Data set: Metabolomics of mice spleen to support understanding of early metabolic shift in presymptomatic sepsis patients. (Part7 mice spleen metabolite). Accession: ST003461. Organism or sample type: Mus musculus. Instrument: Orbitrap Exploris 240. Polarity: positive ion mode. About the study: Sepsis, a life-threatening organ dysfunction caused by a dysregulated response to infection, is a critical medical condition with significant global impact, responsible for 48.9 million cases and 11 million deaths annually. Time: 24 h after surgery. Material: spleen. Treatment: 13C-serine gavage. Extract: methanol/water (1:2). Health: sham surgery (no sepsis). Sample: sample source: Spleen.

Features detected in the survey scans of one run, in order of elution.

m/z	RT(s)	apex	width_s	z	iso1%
674.013	274	3.5e5	3	-	-
684.710	274	3.4e5	4	-	-
684.801	274	2.9e5	4	-	-
627.902	274	2.7e5	3	-	-
408.190	275	2.1e6	3	2	41
310.140	275	2.0e6	3	-	-
297.108	275	1.7e6	3	-	-
229.118	275	1.5e6	3	-	-
346.172	275	1.2e6	3	-	-
143.082	275	9.1e5	3	-	-
407.685	275	7.1e5	3	-	-
657.903	275	6.8e5	3	-	-
115.087	275	4.1e5	3	-	-
657.651	275	3.7e5	2	-	-
284.122	275	3.3e5	3	-	-
283.129	276	1.8e6	3	-	-
197.090	276	1.4e6	3	-	-
388.255	276	1.4e6	4	-	-
249.108	276	8.1e5	3	-	-
461.272	276	5.1e5	3	-	-
347.229	276	4.2e5	3	-	-
368.154	276	3.7e5	3	-	-
407.250	276	3.0e5	3	-	-
628.902	276	2.5e5	2	-	-
245.077	276	1.8e6	3	-	-
86.096	276	1.3e6	3	-	-
666.441	276	6.7e5	3	-	-
540.986	276	5.4e5	3	3	89
649.597	276	4.6e5	2	-	-
666.188	276	3.9e5	3	2	94
215.139	276	3.4e5	3	-	-
649.800	276	3.2e5	3	-	-
402.246	276	2.8e5	3	-	-
345.002	276	2.6e5	3	-	-
620.843	276	2.5e5	3	-	-
150.058	277	8.4e5	3	-	-
338.075	277	2.6e5	3	-	-
277.103	278	1.2e6	3	-	-
90.055	278	1.1e6	5	-	-
331.234	278	9.6e5	2	-	-
222.656	278	7.6e5	3	-	-
219.098	278	5.5e5	3	-	-
546.325	278	4.9e5	3	-	-
130.050	278	3.9e5	3	-	-
258.174	278	3.9e5	5	-	-
332.076	278	1.2e6	3	-	-
286.187	278	6.4e5	3	-	-
564.665	278	3.7e5	3	3	85
334.191	278	2.6e5	3	-	-
278.117	279	2.4e6	3	1	11
296.172	279	9.6e5	3	-	-
629.996	279	6.5e5	3	-	-
630.196	279	5.8e5	3	-	-
787.243	279	4.7e5	3	-	-
629.795	279	4.2e5	3	-	-
261.090	279	4.1e5	3	-	-
630.398	279	3.3e5	5	-	-
506.955	280	1.1e6	3	3	83
373.256	280	7.7e5	3	-	-
375.235	280	3.3e5	3	-	-
235.129	280	1.9e6	3	-	-
624.394	280	1.5e6	3	1	30
339.660	280	7.9e5	3	-	-
697.956	280	6.5e5	3	3	76
598.392	280	4.9e5	3	-	-
598.249	280	4.5e5	3	-	-
598.535	280	3.9e5	3	-	-
837.547	280	3.6e5	3	-	-
667.207	280	2.8e5	3	-	-
694.955	280	2.8e5	3	-	-
697.790	281	5.5e5	3	3	121
204.087	281	2.6e5	3	-	-
335.177	282	2.0e6	2	-	-
265.085	282	1.2e6	3	-	-
303.166	282	1.2e6	3	-	-
767.908	282	9.4e5	3	-	-
406.220	282	7.4e5	3	-	-
592.972	282	4.3e5	3	-	-
740.962	282	3.7e5	3	2	53
604.377	282	3.5e5	3	-	-
741.215	282	3.2e5	3	-	-
593.173	282	3.2e5	3	-	-
593.376	282	3.0e5	3	-	-
681.417	282	2.5e5	5	-	-
265.687	282	1.1e6	3	-	-
530.366	282	9.8e5	3	-	-
344.062	282	8.3e5	3	-	-
222.656	282	7.7e5	3	-	-
224.043	282	3.6e5	3	-	-
607.381	282	2.9e5	3	-	-
669.346	282	2.8e5	5	-	-
706.566	283	5.6e5	4	-	-
641.969	283	4.2e5	5	-	-
90.055	283	3.8e5	3	-	-
548.607	283	3.5e5	3	-	-
706.365	284	1.3e6	3	-	-
695.824	284	1.3e6	3	-	-
706.165	284	1.1e6	4	2	48
706.466	284	1.1e6	5	-	-
245.113	284	9.8e5	3	-	-
642.333	284	9.6e5	4	-	-
642.151	284	9.5e5	4	-	-
695.624	284	9.4e5	3	-	-
706.265	284	9.1e5	5	-	-
642.424	284	7.8e5	3	-	-
696.025	284	7.7e5	3	-	-
642.059	284	7.2e5	5	-	-
580.022	284	7.0e5	3	-	-
784.515	284	7.0e5	3	3	89
719.071	284	6.8e5	3	-	-
579.854	284	6.7e5	3	3	71
784.738	284	6.7e5	3	-	-
263.124	284	6.0e5	3	-	-
784.627	284	5.9e5	3	3	84
643.624	284	5.4e5	3	2	60
869.278	284	5.4e5	3	-	-
719.373	284	5.1e5	3	-	-
719.270	284	5.0e5	3	-	-
643.520	284	4.8e5	4	2	106
581.280	284	4.7e5	3	-	-
869.528	284	4.6e5	3	-	-
642.607	284	4.6e5	3	-	-
695.423	284	4.5e5	3	-	-
798.857	284	3.9e5	3	-	-
711.757	284	3.8e5	3	-	-
804.526	284	3.7e5	4	-	-
579.688	284	3.4e5	3	-	-
785.072	284	3.2e5	3	-	-
588.639	284	2.7e5	3	-	-
580.979	284	2.6e5	4	-	-
251.106	284	2.3e6	3	-	-
726.098	284	1.9e6	3	-	-
726.222	284	1.8e6	3	-	-
726.348	284	1.5e6	3	-	-
645.643	284	1.5e6	3	-	-
642.242	284	1.4e6	4	-	-
645.532	284	1.4e6	3	-	-
86.096	284	1.4e6	3	-	-
715.246	284	1.2e6	3	-	-
645.754	284	1.1e6	3	-	-
726.474	284	9.9e5	3	-	-
715.135	284	8.7e5	3	-	-
719.171	284	8.7e5	3	-	-
653.793	284	8.3e5	3	-	-
643.722	284	8.2e5	3	-	-
815.728	284	7.6e5	3	-	-
652.583	284	7.6e5	3	-	-
829.968	284	7.3e5	3	-	-
643.822	284	7.1e5	3	-	-
645.866	284	7.0e5	3	-	-
652.783	284	6.9e5	3	-	-
829.681	284	6.9e5	3	-	-
653.885	284	6.5e5	4	-	-
815.476	284	6.1e5	3	2	87
726.599	284	6.1e5	4	-	-
643.922	284	6.1e5	3	-	-
725.973	284	6.0e5	3	-	-
653.974	284	5.7e5	5	-	-
830.111	284	5.6e5	2	-	-
829.825	284	5.0e5	3	-	-
715.469	284	5.0e5	3	-	-
642.516	284	5.0e5	4	-	-
581.180	284	4.4e5	3	-	-
715.025	284	4.3e5	3	3	155
588.722	284	4.3e5	3	-	-
653.702	284	4.3e5	3	-	-
656.631	284	4.1e5	3	-	-
718.971	284	4.0e5	4	2	83
714.913	284	4.0e5	4	-	-
654.066	284	3.7e5	3	-	-
645.978	284	3.6e5	3	-	-
396.222	284	3.6e5	3	-	-
599.311	284	3.5e5	6	-	-
416.262	284	3.4e5	5	-	-
967.793	284	3.2e5	3	-	-
829.539	284	3.2e5	3	-	-
882.580	284	3.1e5	4	-	-
654.248	284	3.1e5	5	-	-
656.528	284	3.0e5	3	-	-
588.806	284	3.0e5	5	-	-
798.744	284	3.0e5	3	-	-
654.158	284	2.6e5	3	-	-
719.573	284	2.6e5	3	-	-
581.080	284	2.6e5	4	-	-
343.209	285	7.5e5	3	-	-
706.064	285	4.7e5	5	-	-
676.608	285	3.8e5	3	-	-
693.557	285	3.6e5	3	-	-
693.455	285	3.5e5	3	-	-
255.132	285	3.4e5	3	-	-
676.440	285	3.3e5	3	-	-
798.968	285	3.2e5	5	-	-
646.421	285	2.8e5	2	-	-
599.395	285	2.6e5	4	-	-
585.477	285	2.5e5	5	-	-
424.217	285	7.6e5	2	-	-
516.946	285	6.3e5	2	-	-
669.436	285	3.5e5	3	-	-
669.528	285	2.8e5	5	-	-
233.113	286	2.2e6	3	1	10
303.145	286	1.6e6	4	1	18
487.251	286	8.8e5	3	-	-
219.712	286	5.0e5	2	-	-
208.653	286	3.5e5	3	-	-
286.187	287	8.1e5	3	-	-
253.068	287	4.6e5	3	-	-
238.124	287	1.1e6	3	2	21
473.272	287	5.9e5	2	3	65
475.241	287	5.8e5	3	-	-
398.204	288	2.0e6	3	1	17
488.265	288	1.5e6	2	2	51
363.212	288	1.1e6	3	3	64
319.866	288	6.2e5	3	3	58
344.721	288	4.8e5	3	2	31
678.888	288	3.1e5	3	-	-
678.777	288	2.9e5	5	3	64
458.273	288	2.8e5	3	-	-
342.177	288	2.8e5	3	-	-
359.240	288	2.5e5	3	-	-
288.203	289	1.5e6	3	1	13
290.135	289	1.2e6	3	1	13
264.095	289	6.4e5	3	-	-
407.207	289	3.9e5	3	-	-
485.326	289	3.1e5	3	2	69
229.155	289	3.1e5	3	-	-
375.224	289	2.6e5	4	-	-
359.723	289	2.5e5	3	-	-
592.655	289	2.4e6	3	3	94
417.222	289	1.0e6	3	2	44
315.194	289	5.0e5	3	3	51
281.640	289	3.6e5	3	2	31
662.662	289	2.9e5	4	2	56
236.128	289	2.7e5	7	-	-
414.905	289	2.7e5	3	3	41
384.188	290	9.1e5	3	1	20
258.145	290	5.4e5	4	-	-
279.101	290	5.1e5	5	-	-
261.090	290	5.0e5	5	-	-
301.205	291	1.7e6	3	2	28
416.262	291	7.7e5	3	-	-
315.646	291	4.8e5	3	-	-
294.197	291	2.9e5	3	-	-
400.230	291	2.6e5	3	-	-
318.177	291	9.5e5	3	-	-
311.124	291	9.3e5	3	-	-
222.656	291	9.0e5	3	2	18
359.265	291	6.9e5	3	-	-
104.071	291	4.3e5	4	-	-
656.651	291	3.9e5	3	-	-
738.606	291	3.3e5	4	-	-
656.540	291	3.2e5	3	3	63
656.763	291	3.2e5	3	-	-
237.163	291	3.0e5	3	-	-
409.245	291	2.7e5	3	-	-
738.482	291	2.6e5	4	-	-
630.284	291	2.5e5	3	-	-
306.166	292	1.6e6	3	-	-
445.733	292	1.1e6	3	2	40
345.213	292	7.9e5	3	-	-
477.249	292	7.8e5	2	-	-
732.379	292	7.7e5	3	1	33
252.159	292	7.5e5	7	1	16
517.160	292	6.3e5	3	-	-
317.159	292	6.0e5	3	2	38
260.160	292	3.9e5	4	-	-
187.108	292	3.6e5	3	-	-
74.060	292	3.2e5	33	-	-
275.125	292	3.1e5	3	-	-
288.155	292	2.6e5	3	-	-
375.235	293	7.0e5	3	-	-
604.896	293	4.5e5	2	-	-
403.599	293	4.1e5	3	-	-
393.653	293	2.8e5	3	-	-
424.206	293	8.2e5	3	2	47
335.188	293	5.5e5	3	-	-
603.262	293	5.1e5	2	-	-
431.261	293	4.7e5	3	-	-
172.133	293	4.6e5	3	-	-
400.256	293	2.7e5	3	-	-
384.711	294	1.2e6	3	2	43
495.273	294	1.1e6	3	2	41
349.185	294	1.0e6	3	-	-
244.129	294	8.7e5	5	-	-
336.729	294	5.5e5	3	-	-
304.187	294	2.9e5	3	-	-
376.679	294	2.7e5	3	-	-
345.225	294	2.5e5	6	-	-
359.240	295	2.2e6	3	-	-
415.197	295	8.5e5	3	-	-
639.358	295	4.5e5	3	-	-
317.218	295	1.5e6	3	1	15
401.731	295	7.6e5	3	2	45
802.957	295	5.1e5	3	-	-
251.064	295	5.0e5	2	-	-
113.035	295	5.0e5	3	-	-
476.278	295	4.4e5	5	2	57
630.812	295	2.6e5	3	-	-
206.139	296	2.6e6	3	2	16
234.650	296	7.8e5	3	-	-
628.665	296	6.1e5	3	-	-
545.297	296	5.0e5	2	3	123
613.971	296	5.0e5	3	-	-
468.293	296	4.7e5	3	-	-
733.108	296	4.5e5	3	3	114
153.066	296	4.0e5	3	-	-
319.631	296	3.8e5	3	-	-
767.212	296	3.6e5	4	2	65
614.172	296	3.5e5	3	-	-
614.372	296	3.4e5	3	-	-
767.464	296	3.3e5	3	-	-
636.255	296	2.7e5	3	-	-
628.379	296	2.7e5	5	-	-
737.943	296	2.6e5	3	-	-
359.265	297	1.7e6	3	1	17
260.635	297	1.7e6	3	-	-
197.626	297	1.6e6	3	2	19
604.318	297	1.6e6	3	1	27
318.631	297	1.2e6	3	2	29
283.158	297	9.4e5	3	2	29
356.745	297	7.6e5	3	2	37
520.263	297	6.9e5	2	-	-
302.662	297	5.0e5	3	-	-
129.102	297	4.5e5	3	-	-
406.698	297	4.2e5	3	-	-
454.241	297	4.1e5	3	-	-
318.127	297	4.0e5	3	-	-
640.414	297	3.3e5	3	-	-
398.203	297	3.1e5	3	-	-
613.770	297	2.9e5	4	-	-
738.109	297	2.8e5	4	-	-
422.240	297	1.6e6	3	1	22
274.140	297	6.8e5	4	-	-
621.173	297	4.6e5	3	-	-
621.373	297	3.9e5	4	-	-
776.215	297	3.6e5	3	2	52
459.292	297	3.4e5	3	-	-
620.972	297	3.0e5	3	-	-
775.965	297	2.9e5	2	2	124
112.051	297	2.7e5	4	-	-
621.575	297	2.6e5	3	-	-
493.292	297	2.5e5	5	-	-
176.092	298	1.7e6	3	-	-
231.134	298	5.6e5	2	-	-
144.066	298	4.9e5	3	-	-
725.946	299	2.4e6	3	2	74
480.293	299	1.8e6	3	1	26
384.703	299	9.0e5	3	2	33
482.236	299	8.4e5	3	-	-
232.137	299	5.6e5	3	-	-
368.229	299	5.1e5	2	-	-
607.319	299	4.6e5	3	-	-
427.233	299	4.5e5	3	-	-
724.395	299	4.3e5	3	-	-
489.303	299	2.5e5	3	-	-
136.076	299	9.3e5	3	-	-
852.961	299	8.6e5	3	2	100
260.160	299	7.2e5	3	-	-
261.084	299	5.3e5	3	-	-
426.984	299	4.8e5	3	-	-
225.121	299	4.0e5	3	-	-
86.096	300	2.6e6	3	-	-
126.066	300	1.3e6	3	-	-
397.220	300	9.9e5	3	-	-
291.119	300	8.8e5	3	-	-
320.182	300	7.4e5	3	-	-
273.108	300	5.9e5	3	-	-
628.803	300	5.5e5	3	-	-
336.096	300	4.9e5	2	-	-
879.921	300	4.2e5	3	-	-
315.166	300	3.5e5	5	-	-
338.182	300	3.3e5	3	-	-
491.283	301	2.4e6	2	-	-
263.124	301	2.2e6	3	-	-
157.097	301	1.9e6	3	-	-
635.581	301	1.2e6	3	-	-
635.380	301	1.1e6	3	-	-
222.112	301	9.4e5	13	-	-
635.782	301	7.9e5	3	-	-
635.180	301	7.7e5	3	-	-
733.269	301	7.5e5	3	-	-
793.973	301	7.5e5	3	2	57
794.224	301	6.8e5	4	-	-
733.101	301	6.5e5	3	3	66
147.076	301	5.7e5	3	-	-
628.660	301	5.4e5	3	-	-
389.251	301	5.3e5	3	-	-
70.065	301	5.2e5	4	-	-
284.101	301	4.8e5	2	-	-
733.603	301	4.4e5	5	-	-
793.722	301	4.3e5	5	1	55
879.721	301	4.2e5	5	-	-
628.516	301	4.2e5	5	-	-
529.651	301	3.9e5	3	-	-
72.081	301	3.4e5	3	-	-
879.520	301	3.4e5	3	-	-
635.982	301	3.2e5	3	-	-
732.935	301	2.9e5	5	-	-
247.111	301	2.2e6	3	1	10
326.183	301	9.9e5	4	-	-
441.209	301	8.1e5	3	-	-
